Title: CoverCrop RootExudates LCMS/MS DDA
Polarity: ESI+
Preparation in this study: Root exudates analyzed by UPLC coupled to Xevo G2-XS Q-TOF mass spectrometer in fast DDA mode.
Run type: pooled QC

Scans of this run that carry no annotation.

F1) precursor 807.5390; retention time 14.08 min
M/Z, Relative
75.1060, 2
115.0766, 1
309.1849, 2
369.3797, 1
370.3831, 1
431.3400, 2
527.8102, 2
600.6999, 1
642.5475, 1
709.4694, 2
762.6644, 1
775.6262, 2
783.6926, 2
784.8755, 2
792.2430, 2
807.5472, 100

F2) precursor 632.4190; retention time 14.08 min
M/Z, Relative
89.0638, 18
131.0900, 18
236.1331, 17
281.2589, 30
290.0358, 18
344.1521, 17
358.1515, 30
389.2447, 17
438.2809, 18
487.1058, 35
488.3540, 100
510.4282, 25
518.7133, 71
541.3566, 17
551.3771, 17
569.5208, 17
611.9128, 19

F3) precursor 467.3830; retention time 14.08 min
M/Z, Relative
89.0616, 20
133.0873, 21
137.0485, 19
172.9704, 22
186.9596, 22
239.1483, 17
283.1810, 100
379.2520, 45
385.1817, 22
394.2728, 20
421.1590, 41
427.3008, 17
450.2474, 17

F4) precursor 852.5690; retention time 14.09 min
M/Z, Relative
57.0359, 8
175.1384, 5
235.1863, 4
289.2060, 6
491.3638, 7
574.3601, 6
596.8837, 5
641.9285, 7
717.0107, 6
729.4518, 6
754.3062, 6
769.9271, 5
813.5562, 8
817.6365, 6
825.6090, 6
835.3839, 6
845.1161, 6
852.5662, 100

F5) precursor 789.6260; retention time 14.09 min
M/Z, Relative
225.0732, 5
384.3356, 6
427.8020, 6
550.0198, 5
552.1583, 5
570.7120, 11
591.3779, 5
611.3802, 6
674.6018, 7
708.9266, 6
727.6448, 5
729.6350, 7
738.9914, 5
743.3496, 7
763.4388, 6
782.4731, 6
789.6144, 100
789.6357, 39

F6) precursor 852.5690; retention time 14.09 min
M/Z, Relative
165.0932, 4
173.1221, 3
175.1379, 6
195.1475, 6
291.2310, 6
316.1893, 4
382.2741, 3
385.8215, 6
459.2503, 4
551.3445, 6
633.4988, 3
677.7795, 6
738.3234, 4
763.7419, 4
770.9115, 4
835.6335, 6
845.6320, 3
852.5752, 100

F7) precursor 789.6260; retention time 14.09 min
M/Z, Relative
117.0936, 3
352.2832, 3
395.2428, 4
517.3629, 2
604.2146, 3
623.4302, 3
700.4482, 2
728.9932, 3
789.6229, 100

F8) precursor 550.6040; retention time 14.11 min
M/Z, Relative
133.0978, 37
135.1200, 42
142.9470, 42
156.0069, 48
211.2051, 42
250.2616, 42
334.2059, 100
349.0934, 42
384.2027, 50
415.0220, 65
427.2556, 40
427.2790, 42
522.9019, 40

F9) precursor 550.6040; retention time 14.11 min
M/Z, Relative
99.0514, 55
112.0788, 100
135.1181, 67
225.2092, 58
250.2642, 55
310.1174, 82
392.2157, 55
411.2256, 55
466.4273, 73
479.9241, 70
522.4946, 73

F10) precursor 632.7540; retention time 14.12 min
M/Z, Relative
97.0668, 42
105.0711, 36
123.0784, 61
124.0825, 32
131.0716, 44
247.2447, 37
255.1451, 31
315.1859, 41
388.2545, 85
432.2790, 36
482.3024, 39
487.3399, 73
532.1779, 32
546.9267, 42
561.4049, 100
573.5128, 34
575.3770, 32
591.4600, 69

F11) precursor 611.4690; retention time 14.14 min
M/Z, Relative
103.0730, 44
133.0859, 54
215.0558, 46
279.2297, 81
344.1395, 44
359.2127, 54
469.9480, 68
485.3009, 56
526.3892, 73
579.1253, 49
593.4753, 76
593.5117, 100

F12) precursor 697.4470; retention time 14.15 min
M/Z, Relative
117.0951, 18
122.1090, 20
313.3192, 20
424.7751, 35
453.1831, 25
544.2325, 18
697.4407, 100

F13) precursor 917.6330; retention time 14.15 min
M/Z, Relative
147.1213, 8
168.0825, 7
375.2956, 8
512.9567, 14
571.3804, 8
593.9519, 9
633.4469, 7
689.5510, 7
719.5179, 7
719.9825, 8
845.0925, 7
890.6611, 10
917.6240, 100

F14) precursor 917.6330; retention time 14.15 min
M/Z, Relative
522.3461, 7
589.5269, 11
620.3597, 7
648.9352, 6
662.5110, 7
878.0376, 5
917.6235, 100

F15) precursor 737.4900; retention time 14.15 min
M/Z, Relative
151.1495, 95
271.1516, 49
310.2808, 100
342.2243, 66
419.2610, 44
420.2335, 44
565.3130, 71
601.8629, 51
612.0329, 44
616.5749, 51
659.5887, 73
663.4263, 59
674.1022, 63
691.4639, 85
711.4329, 90

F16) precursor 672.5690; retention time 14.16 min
M/Z, Relative
131.0711, 43
133.0829, 37
133.0963, 80
191.1200, 39
204.1724, 39
371.2519, 63
376.1825, 43
398.3826, 47
399.2882, 37
404.3260, 67
433.3403, 45
469.3625, 65
593.3440, 49
608.5417, 39
613.5343, 43
614.3719, 41
625.5266, 57
672.5667, 100

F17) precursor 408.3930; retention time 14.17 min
M/Z, Relative
81.0690, 6
89.0589, 7
111.0420, 6
133.0923, 5
162.1404, 4
207.1028, 5
216.1754, 4
225.0752, 6
239.1431, 5
241.1210, 7
263.2722, 6
326.3165, 10
326.3397, 100
327.3527, 30
363.2130, 8
389.9048, 13
391.1929, 10

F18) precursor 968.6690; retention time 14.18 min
M/Z, Relative
204.1532, 4
597.6258, 4
709.7747, 4
759.4959, 3
785.4523, 4
810.5403, 4
845.0657, 5
928.9185, 3
940.1644, 3
959.6681, 6
968.6647, 100

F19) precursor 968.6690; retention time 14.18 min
M/Z, Relative
353.2336, 10
722.0444, 10
844.5805, 12
951.0381, 14
968.6599, 100

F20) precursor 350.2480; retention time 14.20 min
M/Z, Relative
122.0348, 33
137.1084, 100
205.0750, 32
215.1428, 32
217.0882, 42
237.1082, 40
241.0878, 33
247.1355, 35
292.1669, 30
294.1989, 30

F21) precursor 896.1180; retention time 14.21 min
M/Z, Relative
273.1843, 9
373.0839, 4
495.3336, 4
619.2244, 5
744.4728, 5
811.6204, 10
896.1176, 100

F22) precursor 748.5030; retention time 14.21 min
M/Z, Relative
175.0325, 5
244.1663, 6
309.1729, 5
319.2556, 5
342.0112, 5
357.0725, 4
379.3566, 6
395.4052, 6
442.4886, 10
446.3011, 8
505.3929, 5
611.8917, 5
616.5477, 5
649.1733, 6
670.1807, 5
688.6048, 5
688.9900, 9
748.5060, 100

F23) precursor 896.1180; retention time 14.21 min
M/Z, Relative
339.1739, 4
415.3156, 3
547.4230, 5
573.4979, 4
664.1203, 3
810.6638, 3
814.9041, 3
896.1161, 100

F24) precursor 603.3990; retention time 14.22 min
M/Z, Relative
85.1015, 48
94.9616, 32
117.0927, 40
220.8916, 40
249.8889, 37
265.1498, 38
265.1774, 34
331.2006, 29
335.8890, 46
404.3259, 28
409.2652, 34
447.3875, 43
500.9963, 37
557.0529, 100

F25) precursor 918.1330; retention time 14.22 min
M/Z, Relative
96.9222, 6
279.2406, 18
447.2929, 8
483.3950, 7
683.1205, 6
751.9797, 9
811.6156, 11
876.9504, 7
918.1301, 100

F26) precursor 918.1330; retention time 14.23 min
M/Z, Relative
309.2215, 4
321.2554, 5
508.3871, 4
586.0282, 4
767.5429, 4
890.5266, 8
918.1250, 100

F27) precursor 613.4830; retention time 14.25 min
M/Z, Relative
89.0680, 54
131.0703, 96
142.9400, 26
175.1320, 35
177.1148, 41
203.1366, 52
221.1462, 30
258.1927, 54
461.1210, 28
516.3422, 32
550.1419, 42
572.0388, 74
601.6476, 100
602.7418, 48

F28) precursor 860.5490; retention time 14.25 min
M/Z, Relative
117.0892, 8
175.1393, 9
186.1259, 11
197.0697, 8
224.1341, 11
233.1183, 7
365.1704, 8
415.0423, 8
441.2893, 10
679.6710, 8
705.5275, 7
744.4397, 15
762.0813, 9
769.9275, 12
823.5607, 10
823.8492, 7
829.5320, 7
860.5439, 100

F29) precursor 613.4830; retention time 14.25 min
M/Z, Relative
89.0532, 78
119.0704, 78
133.0836, 39
133.0941, 87
221.1299, 46
227.2298, 57
229.1321, 52
298.1494, 39
363.2690, 100
371.2176, 80
380.9030, 80
411.4151, 41
415.2711, 57
551.4516, 59
579.4458, 72
585.3253, 39
586.3181, 74

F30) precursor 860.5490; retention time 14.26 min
M/Z, Relative
99.0789, 7
101.0909, 8
235.0617, 8
278.1273, 6
281.0546, 6
442.3040, 8
476.9702, 17
505.2328, 12
597.5081, 10
651.4296, 6
659.4044, 7
699.9690, 13
769.4031, 6
797.6563, 20
841.5513, 6
851.0031, 12
860.5599, 100

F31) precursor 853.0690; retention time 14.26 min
M/Z, Relative
233.1739, 10
238.2074, 12
270.1889, 7
282.0571, 11
328.7607, 6
357.0710, 8
371.1089, 12
433.0744, 6
489.1095, 7
504.3396, 6
553.2944, 7
571.7255, 7
712.4695, 12
713.9388, 6
745.0090, 30
769.3958, 5
847.5917, 6
853.0701, 100

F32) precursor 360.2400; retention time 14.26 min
M/Z, Relative
81.0712, 72
91.0548, 56
118.9715, 56
155.0406, 49
167.0599, 56
186.0034, 59
187.0056, 46
199.0572, 51
231.0688, 100
289.2598, 54
316.3420, 46
343.0195, 46

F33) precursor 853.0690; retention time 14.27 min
M/Z, Relative
62.0304, 4
127.1121, 7
215.1662, 4
267.0062, 9
269.0926, 4
292.2202, 6
356.0818, 5
371.0804, 4
448.1219, 6
454.5173, 5
528.4275, 4
532.4091, 5
581.4390, 9
601.3958, 5
649.4417, 6
771.6019, 5
771.6246, 5
853.0645, 100

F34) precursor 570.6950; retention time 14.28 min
M/Z, Relative
133.0818, 49
173.8129, 44
177.1106, 100
178.1122, 40
221.1410, 51
225.0204, 44
282.2758, 84
312.2625, 40
325.1687, 56
347.6505, 53
372.2307, 40
476.7781, 42
477.3559, 49
488.9506, 44
497.2686, 40
497.6625, 96
526.4424, 84
566.4011, 49

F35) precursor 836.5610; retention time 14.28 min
M/Z, Relative
310.9612, 5
335.2185, 2
356.0623, 2
414.2947, 2
536.9584, 3
539.6841, 3
635.5269, 3
637.1851, 3
660.7699, 3
661.9462, 2
669.0432, 4
688.1349, 3
709.6044, 2
709.9492, 2
757.5741, 5
777.1930, 3
821.3561, 3
836.5636, 100

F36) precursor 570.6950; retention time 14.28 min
M/Z, Relative
89.0564, 35
132.0460, 34
149.1324, 28
151.1387, 55
161.1352, 35
178.1158, 28
195.0644, 38
217.0430, 31
283.1835, 37
289.2900, 32
310.2295, 31
327.2018, 38
372.2466, 28
382.0950, 54
454.8816, 35
484.7657, 37
519.2535, 100
527.2664, 31

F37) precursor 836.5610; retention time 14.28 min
M/Z, Relative
259.1209, 4
355.0809, 4
397.2373, 3
401.2738, 3
417.1334, 4
444.8098, 3
752.5181, 3
754.4991, 3
756.7027, 6
792.6846, 8
801.7445, 3
823.5101, 4
836.5701, 100

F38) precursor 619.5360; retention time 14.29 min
M/Z, Relative
214.0529, 29
258.2350, 20
323.2573, 28
357.2314, 27
408.6848, 20
456.9699, 39
539.4427, 21
563.5536, 20
578.9834, 20
593.3375, 26
614.6859, 26
614.9937, 100

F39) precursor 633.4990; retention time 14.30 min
M/Z, Relative
101.0577, 6
257.1298, 6
295.1178, 6
324.2972, 6
335.2321, 9
503.3238, 7
573.2823, 7
606.3198, 5
609.4340, 5
615.3479, 18
633.5041, 100

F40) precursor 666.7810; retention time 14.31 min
M/Z, Relative
108.0801, 31
145.1218, 30
178.1045, 24
244.1625, 24
250.1704, 25
280.1873, 31
339.1320, 58
341.0431, 28
385.1897, 24
389.2612, 24
396.3481, 24
430.0740, 29
467.4332, 27
468.2880, 27
468.8130, 100
504.3284, 35
622.3760, 34
666.7739, 87

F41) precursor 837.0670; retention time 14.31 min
M/Z, Relative
238.1801, 2
277.2192, 2
311.2994, 4
336.8738, 4
355.2075, 2
461.4374, 2
564.0941, 5
564.3755, 2
598.5794, 2
661.6557, 3
673.0949, 2
712.5928, 3
740.6618, 6
752.2324, 3
800.7446, 2
803.5319, 2
821.2009, 2
837.0649, 100

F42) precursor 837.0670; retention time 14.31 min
M/Z, Relative
231.2233, 5
318.2055, 5
371.2365, 7
507.4120, 4
525.9487, 4
540.1042, 6
698.9421, 4
737.4796, 5
797.5577, 8
837.0602, 100

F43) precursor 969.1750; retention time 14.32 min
M/Z, Relative
324.3199, 6
369.3805, 6
428.1347, 9
550.4134, 6
677.3185, 7
896.6655, 10
919.0934, 12
933.7411, 6
964.4855, 6
969.1722, 100

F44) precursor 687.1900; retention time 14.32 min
M/Z, Relative
221.0856, 34
224.0799, 20
327.2558, 36
342.0156, 36
343.0172, 63
344.0107, 24
344.0247, 23
355.0715, 23
357.0621, 21
357.0820, 21
429.0865, 45
430.0840, 28
430.1013, 21
431.0779, 38
431.0952, 63
432.0894, 100
433.0828, 46
687.1945, 24

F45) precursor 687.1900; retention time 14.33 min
M/Z, Relative
161.0271, 9
221.0743, 11
223.0829, 15
282.0491, 12
283.0494, 12
327.2523, 17
341.0234, 12
343.0123, 37
343.0296, 23
356.0645, 13
357.0653, 28
358.0715, 11
429.0967, 14
430.0983, 35
431.0807, 25
431.0963, 34
432.0871, 100
433.0873, 23

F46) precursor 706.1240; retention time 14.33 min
M/Z, Relative
134.0885, 8
151.0776, 5
284.2646, 7
335.2303, 11
363.2396, 5
371.7369, 6
415.4294, 5
489.2628, 5
533.2731, 7
576.3754, 5
593.5224, 7
620.9270, 6
621.5035, 6
622.4328, 5
660.3597, 5
706.1291, 100

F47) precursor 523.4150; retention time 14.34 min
M/Z, Relative
81.0709, 39
89.0657, 51
218.2046, 67
237.1728, 55
267.1171, 53
268.2643, 37
285.2828, 45
299.3111, 100
385.3001, 39
424.2329, 51
441.7843, 37

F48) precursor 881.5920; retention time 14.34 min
M/Z, Relative
117.0932, 9
233.1693, 5
270.7004, 6
291.7113, 5
293.2381, 4
341.3356, 6
433.3376, 4
482.3263, 6
581.4350, 8
612.9111, 7
792.2047, 4
836.7288, 6
850.5974, 4
881.5896, 100

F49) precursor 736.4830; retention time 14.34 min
M/Z, Relative
126.1337, 5
283.2621, 5
393.2272, 7
399.3048, 6
399.3569, 6
601.3741, 6
601.7390, 6
736.4828, 100

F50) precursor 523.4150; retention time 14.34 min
M/Z, Relative
133.0833, 29
209.0348, 76
241.1486, 40
268.2639, 31
279.1996, 26
282.2758, 26
343.0178, 100
367.8079, 43
388.2926, 26
430.0138, 57
441.7943, 27
442.8012, 27

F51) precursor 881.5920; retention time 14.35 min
M/Z, Relative
191.1234, 4
233.1733, 4
262.1990, 6
292.6988, 4
349.2534, 4
396.0753, 6
564.3172, 4
588.5940, 4
607.5598, 15
625.4684, 4
663.4605, 4
698.5399, 4
700.5265, 5
804.9928, 4
808.5443, 5
854.4588, 5
863.7760, 4
881.5952, 100

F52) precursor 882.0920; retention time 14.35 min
M/Z, Relative
101.0926, 8
117.0872, 9
117.0951, 8
202.0610, 9
204.1492, 9
216.0526, 17
233.1732, 10
256.1782, 10
349.2584, 11
576.4959, 16
614.4514, 11
646.4261, 8
677.4251, 8
683.4514, 13
760.5762, 9
791.4636, 9
864.6604, 10
882.0952, 100

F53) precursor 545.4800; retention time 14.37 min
M/Z, Relative
95.0867, 27
217.0438, 27
377.7642, 29
454.2841, 30
464.9926, 31
472.3536, 100
473.3079, 26

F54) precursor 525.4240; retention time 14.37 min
M/Z, Relative
133.0865, 100
135.1135, 34
239.1458, 45
282.2848, 66
283.1717, 34
283.2950, 36
285.1816, 43
293.1136, 52
313.0395, 48
327.2005, 43
435.2852, 37
490.2937, 37
508.4454, 32

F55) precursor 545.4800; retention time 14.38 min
M/Z, Relative
121.0989, 67
207.1058, 86
261.0625, 52
292.2687, 64
305.1402, 52
331.1124, 48
373.1503, 50
426.2993, 62
442.2581, 100
505.3040, 43

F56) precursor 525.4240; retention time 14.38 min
M/Z, Relative
89.0618, 54
131.0703, 29
133.0838, 37
139.0484, 40
177.1057, 24
177.1138, 100
327.2008, 30
355.2658, 25
400.2115, 46
435.1813, 25
484.4159, 32
507.4761, 30

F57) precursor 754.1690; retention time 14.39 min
M/Z, Relative
57.0367, 77
171.0346, 40
253.1527, 50
418.2411, 44
436.7708, 100
459.4341, 52
522.3314, 92
568.2917, 38
617.5428, 38
624.9940, 52
637.3920, 50
667.5516, 40
668.4562, 40
679.4357, 42
708.4973, 46
714.5229, 50

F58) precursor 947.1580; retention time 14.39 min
M/Z, Relative
260.2460, 11
517.2535, 6
629.5309, 6
947.1561, 100

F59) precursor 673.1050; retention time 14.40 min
M/Z, Relative
133.0841, 6
133.0948, 4
174.1241, 6
268.1954, 9
321.2458, 5
443.3298, 7
487.1613, 9
505.2219, 4
589.5469, 5
627.4832, 6
673.1077, 100

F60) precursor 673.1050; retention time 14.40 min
M/Z, Relative
127.0758, 100
191.0244, 32
319.1530, 32
335.2258, 32
371.2487, 89
385.3073, 32
386.2557, 32
521.4758, 50
592.9373, 41
613.3927, 34

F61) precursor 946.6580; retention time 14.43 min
M/Z, Relative
59.0511, 7
535.4048, 6
580.4761, 11
591.3986, 5
628.5432, 5
723.7191, 5
801.5558, 5
803.6851, 5
838.8668, 10
842.9498, 6
876.1412, 10
896.2637, 5
946.6534, 100

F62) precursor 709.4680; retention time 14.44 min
M/Z, Relative
184.1351, 5
202.0860, 6
243.1721, 7
269.2626, 7
273.1890, 7
488.8441, 6
494.3564, 6
546.3788, 7
561.4271, 6
565.3431, 5
608.3887, 8
609.3330, 7
640.4721, 5
663.4373, 7
664.4665, 9
682.7779, 14
709.4667, 100

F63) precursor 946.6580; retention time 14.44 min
M/Z, Relative
291.2213, 11
362.0413, 8
527.3486, 8
530.4831, 51
584.4954, 8
693.4805, 8
728.0485, 8
875.3210, 13
946.6612, 100

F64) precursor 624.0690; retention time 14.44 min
M/Z, Relative
207.1667, 50
326.1816, 74
364.3654, 74
369.2687, 46
538.3540, 57
543.4633, 39
584.5151, 61
589.4994, 50
606.6298, 50
613.5186, 61
624.0646, 100

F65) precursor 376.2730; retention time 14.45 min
M/Z, Relative
110.1052, 59
135.0780, 76
149.0386, 62
159.0048, 100
177.0815, 70
251.0357, 97
253.2426, 68
263.0601, 49
292.1989, 54
358.2518, 49

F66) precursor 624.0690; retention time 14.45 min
M/Z, Relative
199.1345, 36
273.1704, 54
323.2737, 100
349.2805, 34
434.2327, 38
435.3322, 71
443.0933, 80
495.8331, 38
506.1767, 34
565.3089, 48
579.5422, 48
584.4999, 52
589.5104, 50
612.4808, 34

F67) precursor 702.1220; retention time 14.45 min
M/Z, Relative
100.1085, 9
117.0951, 13
135.1182, 8
176.1116, 10
191.1398, 12
191.1526, 10
283.1683, 11
315.0464, 13
349.2652, 8
355.0840, 9
503.3000, 7
513.1805, 7
546.3312, 10
586.5748, 30
631.3477, 7
702.1301, 100

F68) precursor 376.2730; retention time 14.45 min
M/Z, Relative
115.0537, 56
167.1204, 53
175.0339, 58
215.0969, 100
248.1360, 49
263.2426, 49
295.0954, 47
376.2760, 58

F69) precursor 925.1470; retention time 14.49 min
M/Z, Relative
227.0906, 4
231.1989, 4
356.0755, 4
530.0527, 5
649.0452, 4
705.1823, 3
714.4947, 5
738.9756, 3
748.5712, 3
779.7126, 4
800.9816, 4
824.5909, 4
878.0582, 6
879.7642, 4
903.2220, 4
925.1366, 100

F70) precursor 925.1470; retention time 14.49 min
M/Z, Relative
452.6571, 11
573.3883, 8
624.0800, 5
692.1333, 5
698.4676, 5
783.1940, 6
813.9552, 8
825.0293, 6
864.9576, 6
867.5834, 6
867.6074, 5
925.1379, 100

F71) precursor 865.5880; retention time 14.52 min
M/Z, Relative
201.1069, 4
352.3230, 7
403.2766, 4
440.4047, 5
462.0247, 5
466.4095, 4
536.2809, 4
587.4771, 5
587.5140, 4
610.4011, 4
673.4444, 7
771.4956, 4
779.4747, 5
784.7003, 5
806.5117, 5
822.4493, 4
838.0516, 5
865.5896, 100

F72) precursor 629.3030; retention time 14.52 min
M/Z, Relative
115.9600, 50
117.9610, 53
177.1053, 56
351.1374, 92
369.2336, 67
374.2913, 72
387.2964, 100
459.4775, 56
588.5657, 53
589.5138, 78
611.4429, 56

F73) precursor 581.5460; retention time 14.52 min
M/Z, Relative
191.1025, 6
252.2042, 6
282.2682, 15
282.2810, 36
283.2606, 12
283.2780, 13
325.3227, 45
325.3414, 16
326.3153, 20
326.3273, 9
327.3124, 6
343.3348, 100
344.3402, 14
496.3352, 12
536.5139, 6
554.3424, 13
563.5557, 35
564.5706, 10

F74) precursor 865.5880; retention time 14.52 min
M/Z, Relative
60.0513, 3
167.0697, 4
179.1225, 9
193.0246, 7
428.3545, 4
489.3333, 4
512.3943, 5
600.2106, 5
608.9681, 5
613.2092, 8
635.2806, 3
700.5031, 3
721.3150, 4
806.5455, 3
824.5413, 3
845.1895, 4
853.5856, 4
865.5948, 100
